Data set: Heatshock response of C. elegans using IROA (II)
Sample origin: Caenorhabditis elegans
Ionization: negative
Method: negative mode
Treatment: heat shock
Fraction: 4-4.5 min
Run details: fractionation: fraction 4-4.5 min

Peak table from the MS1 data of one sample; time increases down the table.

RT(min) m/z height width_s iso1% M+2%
12.33 414.2748 4.6e4 5 - -
12.33 328.2480 3.3e4 8 - -
12.33 91.0126 3.2e4 47 - -
12.33 107.0365 2.3e4 27 - -
12.35 112.9992 1.2e5 23 - -
12.35 515.3846 7.5e4 13 - -
12.35 513.3779 6.7e4 15 - -
12.35 512.3748 5.1e4 15 - -
12.35 516.3882 4.9e4 13 - -
12.35 133.0502 2.2e4 52 - -
12.35 186.1129 2.1e4 22 - -
12.37 112.9817 1.3e5 33 - -
12.39 482.9268 7.3e4 10 - -
12.39 243.1955 5.7e4 10 - -
12.39 202.9509 3.3e4 10 - -
12.39 352.2847 2.6e4 6 - -
12.39 483.3106 2.2e4 15 - -
12.41 674.9112 3.5e5 8 14 30
12.41 742.8985 1.4e5 7 - -
12.41 200.9538 8.9e4 10 - -
12.41 368.9356 6.0e4 7 - -
12.41 744.8952 3.9e4 8 - -
12.41 463.2454 2.7e4 11 - -
12.41 273.1335 2.3e4 12 - -
12.41 484.9238 2.2e4 5 - -
12.43 366.9386 1.5e5 11 - -
12.43 738.6623 2.1e4 23 - -
12.46 319.1862 5.0e4 5 - -
12.46 217.1074 2.4e4 67 - -
12.46 581.3642 2.1e4 18 - -
12.47 365.1916 7.4e4 7 - -
12.47 119.0360 4.7e4 22 - -
12.49 207.0503 2.3e4 80 - -
12.49 867.6690 2.3e4 24 - -
12.54 381.2303 4.0e5 5 19 -
12.54 692.8772 4.4e4 5 - -
12.54 162.9821 3.9e4 27 - -
12.54 423.2505 3.5e4 27 - -
12.54 424.2539 3.0e4 29 - -
12.54 736.6557 2.4e4 6 - -
12.54 367.2471 2.4e4 19 - -
12.54 883.7724 2.3e4 24 - -
12.54 255.1229 2.2e4 69 - -
12.54 866.6661 2.2e4 38 - -
12.54 727.6537 2.2e4 22 - -
12.54 313.2738 2.2e4 25 - -
12.56 664.8824 2.0e5 6 - -
12.56 666.8794 1.2e5 6 - -
12.56 690.8815 7.0e4 6 - -
12.56 758.8681 5.0e4 5 - -
12.56 697.3549 3.4e4 7 - -
12.56 223.0967 2.1e4 27 - -
12.58 698.3580 3.4e4 10 - -
12.58 699.3616 2.7e4 6 - -
12.60 299.2217 2.2e4 19 - -
12.62 257.1749 2.3e4 21 - -
12.66 249.1487 9.7e4 5 - -
12.66 119.0361 4.6e4 11 - -
12.66 353.3048 2.5e4 12 - -
12.66 445.2588 2.2e4 35 - -
12.68 314.2994 2.6e4 18 - -
12.68 754.6453 2.2e4 42 72 -
12.70 298.2457 4.7e4 30 - -
12.70 111.0088 3.2e4 34 - -
12.72 321.2094 8.4e4 6 - -
12.74 425.2566 1.6e5 6 - -
12.74 351.2529 4.7e4 30 - -
12.74 779.6658 2.8e4 28 - -
12.74 642.9252 2.2e4 5 - -
12.76 90.9942 3.8e4 7 - -
12.80 119.0361 4.6e4 9 - -
12.82 250.1439 3.2e5 5 - -
12.82 299.2580 1.4e5 9 22 -
12.84 792.8948 3.7e5 7 14 32
12.84 532.9234 2.3e5 7 - -
12.84 77.6594 1.1e5 6 - -
12.84 680.9180 7.8e4 5 - -
12.84 534.9204 6.5e4 8 - -
12.84 77.6583 3.9e4 7 - -
12.84 623.3381 3.4e4 5 - -
12.84 339.2892 2.2e4 16 - -
12.86 956.6877 2.7e4 81 - -
12.86 91.0077 2.6e4 6 - -
12.86 138.0304 2.4e4 23 - -
12.86 476.2767 2.3e4 11 - -
12.86 943.6751 2.2e4 85 - -
12.88 469.2823 7.2e4 5 - -
12.90 440.2427 4.5e5 7 31 -
12.90 507.3267 1.7e5 9 - -
12.90 506.3233 1.4e5 9 - -
12.90 508.3299 1.1e5 9 38 -
12.90 529.4004 7.9e4 9 - -
12.90 528.3973 7.4e4 7 - -
12.90 530.4037 7.4e4 9 - -
12.90 527.3937 6.2e4 11 - -
12.90 531.4070 4.5e4 6 - -
12.90 255.1593 3.1e4 32 - -
12.90 526.3909 3.1e4 5 - -
12.90 820.6535 2.2e4 49 - -
12.92 112.9989 9.8e4 5 - -
12.92 665.3847 2.2e4 10 - -
12.94 91.0126 3.4e4 22 - -
12.96 473.2808 4.8e4 11 - -
12.96 342.2636 4.6e4 11 - -
12.98 369.2996 2.8e4 13 - -
13.00 112.9987 1.3e5 6 - -
13.00 112.9737 1.2e5 10 - -
13.02 714.9037 6.9e4 11 - -
13.02 740.9030 2.6e4 7 - -
13.04 111.0086 2.9e4 6 - -
13.04 112.9540 2.7e4 27 - -
13.06 162.9821 4.0e4 22 - -
13.06 797.5470 2.2e4 6 - -
13.10 556.2534 7.4e4 7 37 -
13.10 352.2564 2.4e4 7 - -
13.18 112.9817 1.3e5 27 - -
13.18 257.2113 4.4e4 8 - -
13.21 111.0087 2.6e4 14 - -
13.26 162.9820 3.1e4 14 - -
13.26 994.9333 2.4e4 13 - -
13.32 646.9162 3.3e4 5 - -
13.32 516.9534 2.2e4 7 - -
13.34 119.0361 4.2e4 16 - -
13.36 748.9301 1.5e5 8 - -
13.36 112.9686 3.2e4 10 - -
